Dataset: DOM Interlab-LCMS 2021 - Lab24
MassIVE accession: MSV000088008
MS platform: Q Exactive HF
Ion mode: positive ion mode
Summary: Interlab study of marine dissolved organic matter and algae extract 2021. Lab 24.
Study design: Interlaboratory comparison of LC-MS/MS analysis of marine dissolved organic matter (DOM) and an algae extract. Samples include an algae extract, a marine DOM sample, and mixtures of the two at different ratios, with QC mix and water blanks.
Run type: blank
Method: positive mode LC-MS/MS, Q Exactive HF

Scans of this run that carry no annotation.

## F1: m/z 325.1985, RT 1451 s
54.999 | 6
235.896 | 6
268.892 | 6
274.229 | 6
287.795 | 7
303.782 | 7
325.198 | 100

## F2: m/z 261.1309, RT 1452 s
70.043 | 5
261.131 | 100

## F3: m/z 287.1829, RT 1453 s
61.969 | 4
69.070 | 9
111.117 | 22
168.081 | 4
287.183 | 100

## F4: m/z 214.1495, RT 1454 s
63.929 | 3
149.019 | 3
198.115 | 4
214.150 | 100

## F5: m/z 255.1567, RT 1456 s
169.987 | 5
193.114 | 5
205.793 | 6
255.157 | 100

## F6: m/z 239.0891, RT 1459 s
127.028 | 3
145.969 | 2
151.807 | 2
161.865 | 2
215.022 | 7
215.035 | 10
239.089 | 100

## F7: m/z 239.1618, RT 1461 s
54.002 | 9
62.072 | 9
100.068 | 11
169.997 | 12
239.162 | 100

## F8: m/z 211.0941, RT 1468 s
76.077 | 6
142.827 | 7
151.112 | 8
178.854 | 6
201.103 | 7
211.095 | 100

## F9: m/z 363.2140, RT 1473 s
54.035 | 5
169.995 | 6
207.181 | 6
220.894 | 7
304.158 | 11
304.177 | 17
363.214 | 100

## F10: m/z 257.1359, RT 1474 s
57.001 | 2
60.939 | 2
64.043 | 2
144.882 | 3
204.052 | 2
208.809 | 2
216.235 | 8
220.037 | 2
257.136 | 100

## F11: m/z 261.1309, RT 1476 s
50.994 | 6
110.037 | 7
143.139 | 7
203.094 | 7
261.131 | 100

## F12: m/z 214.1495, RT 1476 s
86.001 | 5
214.150 | 100

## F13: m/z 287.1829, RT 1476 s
69.070 | 8
106.061 | 6
111.117 | 21
156.923 | 6
287.183 | 100

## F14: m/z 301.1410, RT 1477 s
71.015 | 2
116.044 | 3
172.852 | 3
212.109 | 3
217.114 | 2
257.783 | 2
258.310 | 2
259.932 | 2
282.006 | 3
301.141 | 100

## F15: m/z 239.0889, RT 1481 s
50.071 | 3
125.005 | 3
179.055 | 3
239.089 | 100

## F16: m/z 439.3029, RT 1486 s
63.003 | 4
108.911 | 4
189.937 | 4
231.868 | 4
304.177 | 6
350.276 | 4
379.282 | 19
439.304 | 100

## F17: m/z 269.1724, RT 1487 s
169.047 | 9
182.207 | 7
225.053 | 5
236.886 | 7
269.172 | 100

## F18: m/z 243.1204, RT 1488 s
90.865 | 4
172.840 | 4
243.121 | 100

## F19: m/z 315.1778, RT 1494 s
70.894 | 2
109.059 | 2
285.779 | 2
304.166 | 15
315.178 | 100

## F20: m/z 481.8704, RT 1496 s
215.976 | 4
215.989 | 2
304.170 | 4
361.273 | 2
365.266 | 21
366.271 | 7
421.293 | 100
422.296 | 38

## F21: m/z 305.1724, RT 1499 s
63.077 | 4
65.024 | 4
95.102 | 3
115.134 | 3
122.139 | 3
195.069 | 4
199.132 | 4
248.103 | 3
287.303 | 4
305.172 | 100

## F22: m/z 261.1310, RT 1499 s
203.077 | 7
244.760 | 7
261.131 | 100

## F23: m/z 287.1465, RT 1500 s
52.071 | 7
69.070 | 6
89.945 | 6
111.117 | 17
178.823 | 7
198.197 | 8
224.811 | 7
287.147 | 100

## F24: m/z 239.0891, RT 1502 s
53.936 | 4
67.931 | 5
69.041 | 5
91.963 | 4
127.153 | 5
188.103 | 5
226.233 | 5
239.090 | 100

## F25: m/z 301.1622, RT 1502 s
61.998 | 4
102.118 | 5
116.931 | 6
118.008 | 5
162.890 | 6
255.157 | 7
288.688 | 5
301.162 | 100

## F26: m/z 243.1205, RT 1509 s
102.078 | 2
108.069 | 3
243.121 | 100

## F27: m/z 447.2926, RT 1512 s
73.986 | 4
143.064 | 5
149.023 | 20
205.820 | 4
304.176 | 4
340.197 | 4
376.910 | 6
447.293 | 100

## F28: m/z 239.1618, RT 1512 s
92.010 | 21
110.111 | 22
150.078 | 21
153.898 | 21
239.162 | 100

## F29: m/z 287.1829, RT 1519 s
69.070 | 8
111.117 | 17
169.997 | 5
170.161 | 4
184.962 | 4
236.810 | 5
274.732 | 5
287.183 | 100

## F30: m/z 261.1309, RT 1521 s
68.066 | 5
74.958 | 5
102.105 | 6
175.790 | 6
261.131 | 100

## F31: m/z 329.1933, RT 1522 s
51.056 | 5
54.930 | 4
57.038 | 6
59.012 | 5
98.984 | 64
174.992 | 11
179.843 | 6
229.105 | 24
304.173 | 12
329.193 | 100

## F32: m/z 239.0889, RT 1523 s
85.086 | 2
117.067 | 2
136.026 | 3
189.925 | 3
215.823 | 6
215.835 | 12
239.090 | 100

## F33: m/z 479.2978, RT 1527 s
56.964 | 5
101.125 | 6
140.905 | 5
150.086 | 6
191.236 | 5
304.170 | 18
363.082 | 5
419.277 | 31
479.298 | 100

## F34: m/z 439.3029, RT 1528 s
129.039 | 5
135.170 | 5
215.780 | 27
237.920 | 5
264.259 | 7
304.175 | 13
328.080 | 6
379.283 | 16
394.033 | 5
439.303 | 100

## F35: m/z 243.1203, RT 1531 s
69.931 | 3
103.908 | 3
243.121 | 100

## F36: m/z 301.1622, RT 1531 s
101.946 | 5
136.997 | 4
213.820 | 5
217.257 | 20
255.157 | 8
301.162 | 100

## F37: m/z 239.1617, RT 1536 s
82.110 | 12
102.912 | 15
135.024 | 15
180.169 | 15
225.202 | 15
239.162 | 100

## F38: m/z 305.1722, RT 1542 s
72.942 | 5
99.966 | 5
114.932 | 4
155.147 | 5
305.173 | 100

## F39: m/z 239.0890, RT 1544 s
56.930 | 3
57.070 | 4
66.983 | 3
95.086 | 4
128.028 | 3
158.016 | 4
216.955 | 8
216.967 | 7
221.018 | 4
239.090 | 100

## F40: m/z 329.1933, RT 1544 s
55.012 | 7
58.931 | 6
79.920 | 5
98.984 | 39
174.992 | 9
229.104 | 30
304.163 | 9
304.180 | 7
329.193 | 100

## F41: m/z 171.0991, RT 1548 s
72.045 | 2
83.086 | 4
89.071 | 5
109.101 | 2
111.080 | 3
135.080 | 3
135.117 | 3
153.091 | 3
154.086 | 6
171.099 | 100

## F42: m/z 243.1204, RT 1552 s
110.132 | 5
116.959 | 4
122.013 | 4
190.796 | 4
203.992 | 5
208.975 | 4
216.207 | 23
218.904 | 5
226.106 | 4
243.121 | 100

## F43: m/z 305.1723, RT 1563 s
94.092 | 6
175.176 | 6
216.759 | 25
297.293 | 6
305.173 | 100

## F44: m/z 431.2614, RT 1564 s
60.991 | 6
109.101 | 7
128.113 | 7
169.988 | 7
182.788 | 7
207.805 | 7
242.075 | 7
304.173 | 16
310.977 | 8
431.262 | 100

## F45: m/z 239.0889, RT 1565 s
51.040 | 4
111.150 | 5
132.034 | 5
239.089 | 100

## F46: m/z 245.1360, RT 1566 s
50.069 | 5
113.002 | 7
115.880 | 7
210.143 | 7
216.967 | 22
217.206 | 7
231.159 | 8
242.737 | 6
245.137 | 100

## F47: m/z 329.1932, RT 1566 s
66.076 | 7
66.931 | 6
98.984 | 28
138.126 | 7
169.016 | 7
229.105 | 14
302.255 | 6
304.171 | 16
329.193 | 100

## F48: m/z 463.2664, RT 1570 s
61.915 | 32
185.115 | 100
247.858 | 33
297.985 | 34
304.179 | 40
350.185 | 31
381.300 | 57
403.282 | 72
463.269 | 54

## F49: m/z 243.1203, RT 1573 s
82.908 | 5
95.915 | 5
129.138 | 4
152.806 | 5
243.121 | 100

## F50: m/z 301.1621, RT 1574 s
137.960 | 5
237.845 | 6
255.158 | 9
260.972 | 6
301.162 | 100

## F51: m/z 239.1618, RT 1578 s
78.923 | 17
89.115 | 17
239.162 | 100

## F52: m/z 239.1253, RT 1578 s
135.928 | 21
239.125 | 100

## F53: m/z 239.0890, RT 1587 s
66.022 | 4
76.877 | 5
99.974 | 4
115.076 | 5
176.953 | 5
216.757 | 20
219.842 | 5
222.750 | 6
222.764 | 6
239.090 | 100

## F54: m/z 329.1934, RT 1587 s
75.101 | 4
98.984 | 40
174.993 | 8
176.172 | 5
189.979 | 6
206.790 | 6
229.105 | 25
284.028 | 6
304.172 | 9
329.193 | 100

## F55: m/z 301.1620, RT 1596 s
60.910 | 5
136.170 | 6
165.839 | 6
200.771 | 5
219.876 | 12
223.221 | 6
301.162 | 100

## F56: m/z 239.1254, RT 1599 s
56.908 | 21
91.916 | 19
94.031 | 18
97.866 | 21
123.153 | 20
143.176 | 22
148.971 | 21
156.883 | 21
230.816 | 24
239.126 | 100

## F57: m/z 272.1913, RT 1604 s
71.917 | 3
136.998 | 4
272.191 | 100

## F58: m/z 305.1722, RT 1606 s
56.909 | 4
82.943 | 4
88.057 | 4
112.881 | 4
161.827 | 4
161.945 | 4
305.173 | 100

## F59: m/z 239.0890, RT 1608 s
54.989 | 4
60.056 | 6
61.012 | 4
106.015 | 6
150.930 | 5
191.943 | 6
215.795 | 13
215.808 | 15
216.905 | 5
239.090 | 100

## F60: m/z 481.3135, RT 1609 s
86.896 | 6
130.961 | 6
226.100 | 6
255.927 | 6
295.712 | 6
304.163 | 15
304.181 | 6
357.292 | 6
421.293 | 23
481.314 | 100

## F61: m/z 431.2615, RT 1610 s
64.991 | 6
73.997 | 6
176.197 | 8
197.853 | 8
218.022 | 15
234.154 | 8
281.242 | 6
318.372 | 7
399.855 | 8
431.262 | 100

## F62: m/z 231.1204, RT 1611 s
51.019 | 5
69.033 | 6
85.984 | 6
105.008 | 6
121.101 | 6
167.070 | 8
167.946 | 6
216.158 | 6
217.143 | 10
231.121 | 100

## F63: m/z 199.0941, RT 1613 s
60.930 | 6
69.070 | 46
111.117 | 65
137.913 | 6
199.094 | 100

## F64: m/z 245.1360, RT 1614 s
95.962 | 7
115.039 | 7
118.981 | 7
135.117 | 7
189.927 | 6
190.030 | 7
222.872 | 7
245.137 | 100

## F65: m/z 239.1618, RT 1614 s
54.061 | 21
107.030 | 23
108.986 | 23
140.099 | 22
163.033 | 27
191.184 | 22
239.162 | 100

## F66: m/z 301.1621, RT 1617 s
62.077 | 4
69.081 | 5
71.070 | 4
78.092 | 5
110.889 | 5
110.917 | 5
197.116 | 5
219.874 | 11
301.162 | 100

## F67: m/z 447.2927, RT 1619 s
93.024 | 4
133.861 | 4
149.023 | 11
149.090 | 4
209.898 | 5
217.270 | 15
265.192 | 5
304.174 | 7
447.292 | 100

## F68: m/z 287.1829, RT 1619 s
55.923 | 7
61.066 | 7
64.888 | 8
105.862 | 8
111.117 | 30
130.968 | 8
210.078 | 9
245.772 | 9
287.183 | 100

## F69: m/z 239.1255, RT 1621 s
52.912 | 27
56.974 | 27
122.879 | 30
239.126 | 100

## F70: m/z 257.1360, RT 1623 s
169.035 | 3
257.136 | 100

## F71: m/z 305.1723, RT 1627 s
143.110 | 4
169.997 | 5
187.098 | 4
305.173 | 100

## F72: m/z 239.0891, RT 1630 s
141.096 | 5
164.949 | 7
195.060 | 5
221.853 | 5
239.090 | 100

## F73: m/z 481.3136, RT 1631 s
176.023 | 5
184.073 | 5
304.164 | 12
310.968 | 5
317.702 | 5
361.270 | 5
382.347 | 5
421.293 | 27
437.674 | 5
481.314 | 100

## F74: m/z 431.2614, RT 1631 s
51.074 | 5
61.889 | 5
64.035 | 5
89.935 | 6
153.897 | 5
217.982 | 16
304.175 | 7
306.906 | 6
391.179 | 6
431.262 | 100

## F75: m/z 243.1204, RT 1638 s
115.143 | 4
225.147 | 5
243.120 | 100

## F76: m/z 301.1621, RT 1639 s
50.024 | 5
70.092 | 5
81.024 | 6
126.131 | 5
138.870 | 6
219.879 | 11
255.156 | 11
301.162 | 100

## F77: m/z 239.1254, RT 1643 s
64.030 | 20
77.081 | 20
79.014 | 23
171.963 | 24
173.885 | 25
239.126 | 100

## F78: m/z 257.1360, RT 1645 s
50.990 | 2
52.063 | 2
80.039 | 2
98.878 | 3
98.918 | 2
119.099 | 2
206.132 | 3
216.260 | 12
216.953 | 3
257.136 | 100

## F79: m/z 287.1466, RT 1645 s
69.070 | 7
82.945 | 6
105.940 | 6
110.150 | 7
111.117 | 19
140.857 | 7
149.009 | 7
287.147 | 100

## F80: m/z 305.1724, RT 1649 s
63.938 | 4
94.027 | 5
109.052 | 6
142.173 | 5
164.805 | 6
246.248 | 5
261.276 | 5
305.173 | 100

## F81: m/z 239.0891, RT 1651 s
93.893 | 6
192.088 | 7
221.071 | 8
239.090 | 100

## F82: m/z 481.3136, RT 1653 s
148.916 | 7
165.961 | 7
182.178 | 8
221.254 | 8
226.262 | 7
304.164 | 20
361.399 | 7
421.292 | 25
433.243 | 7
481.314 | 100

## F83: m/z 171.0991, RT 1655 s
69.070 | 4
83.086 | 4
89.071 | 4
107.086 | 3
117.927 | 3
135.080 | 3
153.091 | 5
153.127 | 4
154.086 | 4
171.099 | 100

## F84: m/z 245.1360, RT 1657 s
56.892 | 6
115.039 | 9
149.132 | 10
179.973 | 8
220.005 | 8
245.137 | 100

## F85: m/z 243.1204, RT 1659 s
55.776 | 3
66.761 | 4
67.167 | 4
158.273 | 4
200.435 | 5
216.186 | 5
218.521 | 13
243.121 | 100

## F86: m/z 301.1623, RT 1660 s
53.968 | 5
67.030 | 4
108.842 | 5
219.872 | 8
301.162 | 100

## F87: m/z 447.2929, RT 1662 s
72.040 | 4
91.881 | 4
111.853 | 4
149.023 | 10
163.092 | 4
207.233 | 4
304.173 | 7
319.985 | 4
334.952 | 4
447.293 | 100

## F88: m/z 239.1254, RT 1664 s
50.926 | 18
56.087 | 16
67.009 | 14
74.973 | 15
76.875 | 17
146.129 | 18
161.212 | 17
217.152 | 56
239.126 | 100

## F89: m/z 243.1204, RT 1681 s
74.890 | 4
87.960 | 4
89.950 | 4
96.957 | 4
243.121 | 100

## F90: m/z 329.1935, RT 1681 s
51.929 | 6
98.984 | 28
106.864 | 7
119.157 | 7
165.062 | 6
167.950 | 7
168.150 | 6
229.105 | 36
304.164 | 8
329.194 | 100

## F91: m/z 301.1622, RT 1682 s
66.029 | 6
66.988 | 5
74.884 | 5
76.899 | 6
138.004 | 5
148.962 | 6
217.985 | 16
255.158 | 10
294.329 | 7
301.163 | 100

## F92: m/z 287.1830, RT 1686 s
75.907 | 10
111.117 | 22
111.882 | 10
132.154 | 10
183.235 | 9
287.183 | 100

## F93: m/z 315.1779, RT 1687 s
71.071 | 2
241.848 | 2
263.828 | 2
304.174 | 5
315.178 | 100

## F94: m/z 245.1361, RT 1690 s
93.997 | 4
130.988 | 6
215.958 | 6
217.884 | 18
242.267 | 6
245.136 | 100

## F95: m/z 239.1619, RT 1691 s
91.100 | 25
108.963 | 31
186.928 | 27
239.162 | 100

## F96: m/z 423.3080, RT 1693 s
92.096 | 5
153.864 | 5
180.956 | 5
189.836 | 5
210.796 | 5
219.040 | 13
304.166 | 6
337.664 | 5
353.099 | 5
423.309 | 100

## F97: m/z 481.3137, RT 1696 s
59.965 | 5
128.862 | 6
142.147 | 6
167.163 | 6
173.974 | 6
185.135 | 6
287.706 | 6
304.164 | 17
421.292 | 27
481.314 | 100

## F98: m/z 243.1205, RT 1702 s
62.887 | 3
65.080 | 4
121.090 | 4
222.182 | 4
243.121 | 100

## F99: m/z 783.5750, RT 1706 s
122.125 | 5
150.067 | 5
248.217 | 7
304.162 | 9
304.179 | 7
321.023 | 5
393.297 | 100
410.756 | 5
413.267 | 43
642.299 | 5

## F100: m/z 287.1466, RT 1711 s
69.079 | 6
111.117 | 12
122.900 | 6
145.815 | 7
164.975 | 6
175.847 | 6
204.105 | 9
216.022 | 6
266.973 | 6
287.147 | 100

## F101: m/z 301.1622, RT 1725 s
138.028 | 5
144.147 | 5
220.175 | 8
220.184 | 5
255.157 | 5
274.825 | 5
301.163 | 100

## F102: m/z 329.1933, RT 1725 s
98.984 | 39
115.054 | 7
174.992 | 11
179.223 | 7
229.105 | 30
304.170 | 20
329.194 | 100

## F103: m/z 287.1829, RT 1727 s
69.070 | 10
85.039 | 9
111.117 | 18
287.183 | 100

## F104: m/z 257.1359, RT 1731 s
57.069 | 2
104.084 | 2
118.125 | 3
177.851 | 2
227.834 | 2
257.136 | 100

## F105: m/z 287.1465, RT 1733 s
84.063 | 6
110.022 | 6
111.117 | 13
169.994 | 6
177.903 | 7
216.051 | 7
217.895 | 18
287.147 | 100

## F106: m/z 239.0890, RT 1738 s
63.001 | 7
108.100 | 5
127.087 | 7
133.086 | 7
133.106 | 6
169.071 | 7
202.172 | 6
239.090 | 100

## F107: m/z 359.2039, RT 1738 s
83.061 | 7
178.055 | 7
220.099 | 8
220.109 | 12
233.869 | 6
277.699 | 7
285.303 | 8
291.001 | 7
313.199 | 9
359.204 | 100

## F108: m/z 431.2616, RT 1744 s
62.030 | 5
103.050 | 5
103.072 | 6
113.946 | 5
150.830 | 5
202.120 | 6
304.165 | 10
337.852 | 6
341.124 | 6
431.262 | 100

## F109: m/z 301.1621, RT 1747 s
116.972 | 5
146.907 | 5
170.138 | 5
174.222 | 4
255.157 | 5
301.163 | 100

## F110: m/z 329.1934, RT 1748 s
98.984 | 35
107.976 | 7
118.054 | 6
124.832 | 6
168.150 | 7
223.192 | 7
229.105 | 25
229.145 | 7
299.989 | 6
329.194 | 100

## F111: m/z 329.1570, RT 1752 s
98.984 | 88
120.062 | 22
150.808 | 22
151.076 | 24
161.130 | 23
217.996 | 46
229.105 | 86
244.778 | 22
304.174 | 31
329.158 | 100

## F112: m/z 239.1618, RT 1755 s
127.913 | 37
129.083 | 35
148.146 | 42
150.897 | 33
159.120 | 40
239.162 | 100

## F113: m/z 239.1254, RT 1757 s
84.044 | 24
95.904 | 22
96.980 | 28
113.137 | 22
119.080 | 31
196.019 | 24
239.126 | 100

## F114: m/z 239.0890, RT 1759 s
50.917 | 6
50.999 | 5
86.899 | 6
157.008 | 6
167.894 | 6
227.064 | 7
239.090 | 100

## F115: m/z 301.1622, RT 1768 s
51.008 | 6
63.883 | 4
130.056 | 5
255.156 | 6
256.026 | 5
259.905 | 5
301.162 | 100

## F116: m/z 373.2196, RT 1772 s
58.982 | 3
110.914 | 3
113.065 | 3
190.142 | 3
211.268 | 3
239.978 | 3
262.300 | 4
304.172 | 6
373.220 | 100

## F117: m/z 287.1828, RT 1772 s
69.070 | 12
77.954 | 10
86.969 | 11
111.117 | 12
133.850 | 11
219.096 | 12
219.106 | 17
242.799 | 11
267.268 | 11
287.183 | 100

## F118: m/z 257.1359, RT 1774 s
117.975 | 3
153.962 | 3
167.977 | 3
168.155 | 3
257.136 | 100
